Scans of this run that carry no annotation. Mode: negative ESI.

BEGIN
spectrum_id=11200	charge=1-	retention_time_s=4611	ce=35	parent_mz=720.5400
peak 281.303 2
peak 633.364 3
peak 659.604 100
peak 660.547 92
END

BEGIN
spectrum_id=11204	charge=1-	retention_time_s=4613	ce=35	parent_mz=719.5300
peak 282.302 6
peak 283.315 3
peak 659.577 100
END

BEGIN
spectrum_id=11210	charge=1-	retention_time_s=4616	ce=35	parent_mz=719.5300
peak 281.305 6
peak 283.267 4
peak 659.580 100
END

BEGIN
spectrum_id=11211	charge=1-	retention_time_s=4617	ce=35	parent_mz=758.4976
peak 391.185 13
peak 409.457 4
peak 415.311 5
peak 417.390 2
peak 670.975 12
peak 671.586 100
peak 740.193 3
END

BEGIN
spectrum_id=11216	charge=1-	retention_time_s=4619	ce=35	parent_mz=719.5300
peak 281.274 5
peak 282.292 5
peak 659.562 100
END

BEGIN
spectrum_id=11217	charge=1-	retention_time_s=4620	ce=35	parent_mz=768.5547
peak 283.346 40
peak 305.292 100
peak 462.391 4
peak 480.372 10
peak 484.364 2
END

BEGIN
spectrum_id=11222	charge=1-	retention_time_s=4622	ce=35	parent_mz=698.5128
peak 279.349 100
peak 418.389 6
peak 436.397 21
peak 652.157 2
END

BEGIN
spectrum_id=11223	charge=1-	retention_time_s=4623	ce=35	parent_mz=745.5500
peak 281.346 6
peak 282.347 9
peak 283.307 3
peak 479.346 3
peak 685.640 100
END

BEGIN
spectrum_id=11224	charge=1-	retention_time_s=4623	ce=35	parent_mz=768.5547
peak 305.286 100
peak 480.482 10
peak 751.440 4
END

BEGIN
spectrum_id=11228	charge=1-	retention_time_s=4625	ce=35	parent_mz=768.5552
peak 261.327 2
peak 305.356 100
peak 307.321 3
peak 331.326 4
peak 480.403 29
peak 707.549 5
END

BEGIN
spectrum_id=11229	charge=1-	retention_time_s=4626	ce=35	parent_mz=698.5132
peak 279.212 100
peak 418.440 6
peak 436.408 25
peak 647.641 2
peak 651.997 3
END

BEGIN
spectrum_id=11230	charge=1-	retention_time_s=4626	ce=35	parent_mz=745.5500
peak 281.272 9
peak 283.347 5
peak 284.319 3
peak 685.595 100
peak 686.459 3
peak 727.318 3
END

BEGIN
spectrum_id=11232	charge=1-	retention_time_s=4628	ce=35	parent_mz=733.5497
peak 673.676 100
END

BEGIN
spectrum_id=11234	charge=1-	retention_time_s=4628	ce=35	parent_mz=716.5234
peak 255.269 43
peak 256.211 5
peak 281.308 100
peak 282.325 18
peak 452.361 11
peak 453.281 3
peak 478.665 4
END

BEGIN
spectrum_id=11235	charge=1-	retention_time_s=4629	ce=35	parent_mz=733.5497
peak 673.617 100
peak 674.670 50
END

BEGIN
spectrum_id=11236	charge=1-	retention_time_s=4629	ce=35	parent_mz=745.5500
peak 281.293 12
peak 284.254 4
peak 480.406 2
peak 685.588 100
END

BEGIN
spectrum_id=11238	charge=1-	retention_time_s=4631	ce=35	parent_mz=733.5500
peak 645.558 2
peak 673.665 100
END

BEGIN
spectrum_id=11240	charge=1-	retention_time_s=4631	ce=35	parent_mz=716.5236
peak 253.188 14
peak 254.224 3
peak 255.243 46
peak 281.281 100
peak 282.251 20
peak 283.314 5
peak 452.356 15
peak 453.397 4
peak 478.268 5
peak 480.292 2
END

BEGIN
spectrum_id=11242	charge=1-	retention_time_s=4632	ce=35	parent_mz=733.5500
peak 673.739 100
peak 674.645 48
END

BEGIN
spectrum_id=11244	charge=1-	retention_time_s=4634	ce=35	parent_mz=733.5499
peak 645.506 2
peak 673.583 100
END

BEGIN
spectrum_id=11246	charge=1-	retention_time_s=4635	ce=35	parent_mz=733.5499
peak 673.642 100
peak 674.659 70
END

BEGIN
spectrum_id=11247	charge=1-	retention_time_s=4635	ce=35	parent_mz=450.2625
peak 196.050 3
peak 253.208 100
END

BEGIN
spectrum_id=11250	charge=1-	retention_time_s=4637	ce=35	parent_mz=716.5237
peak 253.245 12
peak 255.248 42
peak 281.252 100
peak 452.355 13
peak 480.458 2
END

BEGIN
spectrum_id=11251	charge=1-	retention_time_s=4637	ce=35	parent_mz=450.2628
peak 196.133 2
peak 253.233 100
END

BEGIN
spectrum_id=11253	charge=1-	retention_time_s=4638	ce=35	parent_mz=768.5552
peak 283.245 46
peak 284.334 15
peak 305.309 100
peak 462.379 3
peak 480.348 20
peak 481.337 8
END

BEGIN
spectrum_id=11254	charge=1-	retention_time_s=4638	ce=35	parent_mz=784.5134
peak 281.348 4
peak 415.320 7
peak 417.353 12
peak 418.274 5
peak 435.446 4
peak 454.314 3
peak 697.455 100
peak 698.466 47
peak 716.662 2
END

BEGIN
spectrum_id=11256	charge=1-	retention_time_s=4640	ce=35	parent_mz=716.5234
peak 253.267 13
peak 281.324 100
peak 283.354 5
peak 452.331 11
peak 478.396 6
peak 480.425 3
END

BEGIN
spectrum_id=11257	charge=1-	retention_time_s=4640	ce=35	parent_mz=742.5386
peak 281.273 100
peak 283.348 4
peak 478.384 11
END

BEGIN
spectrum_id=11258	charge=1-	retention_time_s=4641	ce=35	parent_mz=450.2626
peak 196.113 2
peak 253.239 100
END

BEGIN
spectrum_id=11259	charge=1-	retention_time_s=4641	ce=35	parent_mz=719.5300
peak 256.208 3
peak 281.283 5
peak 282.246 6
peak 283.275 4
peak 659.662 100
END

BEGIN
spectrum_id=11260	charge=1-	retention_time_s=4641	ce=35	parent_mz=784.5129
peak 279.253 5
peak 415.164 5
peak 416.149 3
peak 417.277 14
peak 418.222 5
peak 419.331 5
peak 435.234 4
peak 454.279 3
peak 697.458 100
peak 698.533 53
END

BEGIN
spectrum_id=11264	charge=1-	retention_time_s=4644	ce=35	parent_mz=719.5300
peak 255.312 3
peak 281.310 4
peak 282.320 5
peak 659.592 100
END

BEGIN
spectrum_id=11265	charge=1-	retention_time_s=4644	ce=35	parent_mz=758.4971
peak 391.257 14
peak 409.328 7
peak 415.208 7
peak 417.214 4
peak 671.413 100
END

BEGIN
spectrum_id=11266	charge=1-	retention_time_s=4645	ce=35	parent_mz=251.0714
peak 160.806 36
peak 205.173 26
peak 207.157 97
peak 208.115 30
peak 209.056 68
peak 214.926 100
peak 222.089 22
peak 223.138 66
peak 233.029 25
peak 236.081 33
END

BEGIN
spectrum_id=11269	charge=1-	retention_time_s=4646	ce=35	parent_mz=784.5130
peak 279.223 4
peak 281.283 6
peak 415.305 5
peak 417.308 13
peak 419.440 2
peak 454.203 4
peak 697.454 100
peak 716.403 3
END

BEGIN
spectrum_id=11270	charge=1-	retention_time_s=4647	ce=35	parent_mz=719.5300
peak 255.260 3
peak 256.212 2
peak 281.205 3
peak 659.566 100
END

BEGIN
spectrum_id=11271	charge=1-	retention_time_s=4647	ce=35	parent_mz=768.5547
peak 283.348 34
peak 305.293 100
peak 306.282 3
peak 479.884 4
peak 480.523 14
END

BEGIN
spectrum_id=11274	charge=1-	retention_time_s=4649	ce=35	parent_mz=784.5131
peak 279.321 5
peak 281.209 6
peak 415.199 3
peak 417.258 15
peak 419.452 2
peak 435.300 4
peak 454.285 5
peak 696.807 7
peak 697.541 100
peak 716.584 4
END

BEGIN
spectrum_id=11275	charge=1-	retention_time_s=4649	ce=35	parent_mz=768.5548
peak 283.277 33
peak 305.356 100
peak 480.461 18
END

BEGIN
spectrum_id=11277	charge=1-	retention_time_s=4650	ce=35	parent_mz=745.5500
peak 282.321 6
peak 658.259 2
peak 685.593 100
END

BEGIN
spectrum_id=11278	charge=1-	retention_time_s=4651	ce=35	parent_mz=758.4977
peak 281.254 2
peak 391.237 22
peak 409.312 6
peak 415.240 5
peak 417.290 3
peak 435.438 3
peak 671.437 100
END

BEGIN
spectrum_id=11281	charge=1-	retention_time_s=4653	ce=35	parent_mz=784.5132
peak 279.303 2
peak 281.340 5
peak 415.268 5
peak 417.372 10
peak 419.423 3
peak 435.354 2
peak 454.233 4
peak 697.386 100
peak 716.591 3
END

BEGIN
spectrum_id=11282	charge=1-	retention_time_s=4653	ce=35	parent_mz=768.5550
peak 281.230 2
peak 283.278 40
peak 305.343 100
peak 331.322 2
peak 480.418 20
peak 745.846 2
END

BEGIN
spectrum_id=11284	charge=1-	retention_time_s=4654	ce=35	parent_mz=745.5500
peak 281.210 9
peak 282.288 9
peak 283.303 3
peak 284.296 4
peak 685.705 100
END

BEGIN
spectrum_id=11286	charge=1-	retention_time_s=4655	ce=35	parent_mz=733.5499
peak 645.390 3
peak 673.596 100
END

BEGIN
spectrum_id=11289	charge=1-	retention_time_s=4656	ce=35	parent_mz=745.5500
peak 281.330 5
peak 283.241 4
peak 685.684 100
END

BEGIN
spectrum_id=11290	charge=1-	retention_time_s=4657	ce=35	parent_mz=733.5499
peak 673.630 100
peak 674.565 61
END

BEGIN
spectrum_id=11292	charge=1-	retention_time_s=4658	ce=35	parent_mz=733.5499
peak 673.619 100
END

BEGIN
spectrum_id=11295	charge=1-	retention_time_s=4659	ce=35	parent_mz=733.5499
peak 673.615 100
peak 674.623 52
END

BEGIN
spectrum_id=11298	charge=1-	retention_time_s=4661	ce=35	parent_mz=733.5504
peak 673.600 100
END

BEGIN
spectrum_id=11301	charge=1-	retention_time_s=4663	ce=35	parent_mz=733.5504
peak 673.558 100
peak 674.581 55
END

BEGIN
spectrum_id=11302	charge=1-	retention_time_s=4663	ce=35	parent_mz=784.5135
peak 279.241 4
peak 415.307 7
peak 417.258 14
peak 418.333 3
peak 435.270 2
peak 454.145 3
peak 455.353 2
peak 697.431 100
peak 698.540 55
peak 749.299 2
END

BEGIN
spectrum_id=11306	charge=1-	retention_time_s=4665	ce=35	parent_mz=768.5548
peak 281.317 2
peak 283.347 32
peak 305.291 100
peak 306.320 26
peak 480.406 12
peak 481.485 3
END

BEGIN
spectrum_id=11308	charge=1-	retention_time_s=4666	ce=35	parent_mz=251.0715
peak 136.024 10
peak 195.186 11
peak 206.135 7
peak 207.237 100
peak 208.145 39
peak 214.870 83
peak 216.071 10
peak 233.084 85
peak 235.257 10
peak 236.138 11
END

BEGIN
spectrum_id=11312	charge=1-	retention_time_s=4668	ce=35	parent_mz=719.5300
peak 281.284 5
peak 282.334 5
peak 659.697 100
END

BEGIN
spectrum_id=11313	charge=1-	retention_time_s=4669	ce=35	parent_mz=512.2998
peak 452.269 100
END

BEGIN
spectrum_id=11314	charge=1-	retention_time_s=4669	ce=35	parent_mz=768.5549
peak 284.298 11
peak 305.290 100
peak 306.263 39
peak 307.169 4
peak 480.420 25
peak 481.354 6
peak 485.459 2
peak 751.322 7
END

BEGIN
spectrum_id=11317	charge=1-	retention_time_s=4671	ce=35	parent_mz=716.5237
peak 253.234 14
peak 281.286 100
peak 283.277 5
peak 434.423 3
peak 452.403 13
peak 478.432 3
END

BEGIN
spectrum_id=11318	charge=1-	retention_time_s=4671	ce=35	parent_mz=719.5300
peak 255.286 3
peak 282.282 5
peak 283.281 4
peak 659.645 100
END

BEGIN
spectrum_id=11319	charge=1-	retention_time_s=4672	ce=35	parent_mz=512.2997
peak 452.313 100
END

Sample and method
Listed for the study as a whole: food metagenome, blank sample
Instrument: LTQ-FT (Thermo Fisher Scientific)
Sample: organism: food metagenome; food: Cheeses (processed)
Data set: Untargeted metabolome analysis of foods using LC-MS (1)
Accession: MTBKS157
